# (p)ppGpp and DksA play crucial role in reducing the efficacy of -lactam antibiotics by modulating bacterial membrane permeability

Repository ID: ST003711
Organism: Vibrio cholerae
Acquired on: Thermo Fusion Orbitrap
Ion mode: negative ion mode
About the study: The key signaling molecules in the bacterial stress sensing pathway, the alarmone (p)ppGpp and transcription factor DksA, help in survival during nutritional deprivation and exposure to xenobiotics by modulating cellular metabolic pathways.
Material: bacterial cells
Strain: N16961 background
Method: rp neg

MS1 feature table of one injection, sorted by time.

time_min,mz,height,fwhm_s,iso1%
2.53,371.921,4.2e3,11,-
2.53,243.108,3.1e3,9,-
2.56,91.014,1.4e4,12,-
2.56,186.929,5.0e3,85,-
2.56,395.011,4.3e3,11,-
2.56,316.875,4.2e3,27,-
2.56,146.934,4.0e3,57,-
2.56,124.894,4.0e3,14,-
2.59,134.047,3.1e4,48,-
2.59,162.933,2.9e3,12,-
2.59,209.927,2.7e3,14,-
2.62,336.060,1.2e4,16,-
2.62,180.053,9.2e3,11,-
2.62,158.046,3.9e3,64,-
2.62,197.852,3.9e3,51,-
2.62,266.851,3.8e3,32,-
2.62,330.899,3.1e3,25,-
2.62,377.005,3.0e3,14,-
2.65,142.996,1.1e4,133,-
2.65,328.904,8.9e3,87,-
2.65,320.886,6.0e3,168,-
2.65,288.120,4.4e3,9,-
2.65,292.870,3.1e3,11,-
2.68,363.893,4.8e3,51,-
2.68,453.067,4.3e3,21,-
2.68,195.855,3.8e3,44,-
2.68,297.827,3.2e3,39,-
2.68,308.978,3.1e3,18,-
2.68,74.025,2.9e3,16,-
2.71,210.950,8.8e3,305,-
2.71,304.914,4.1e3,14,-
2.71,104.928,3.9e3,32,-
2.71,128.878,3.2e3,50,-
2.71,250.921,3.2e3,30,-
2.71,387.115,3.2e3,50,-
2.71,165.844,2.7e3,16,-
2.74,275.010,3.3e4,9,-
2.74,228.960,2.2e4,170,-
2.74,72.993,2.1e4,152,-
2.74,321.015,1.5e4,9,-
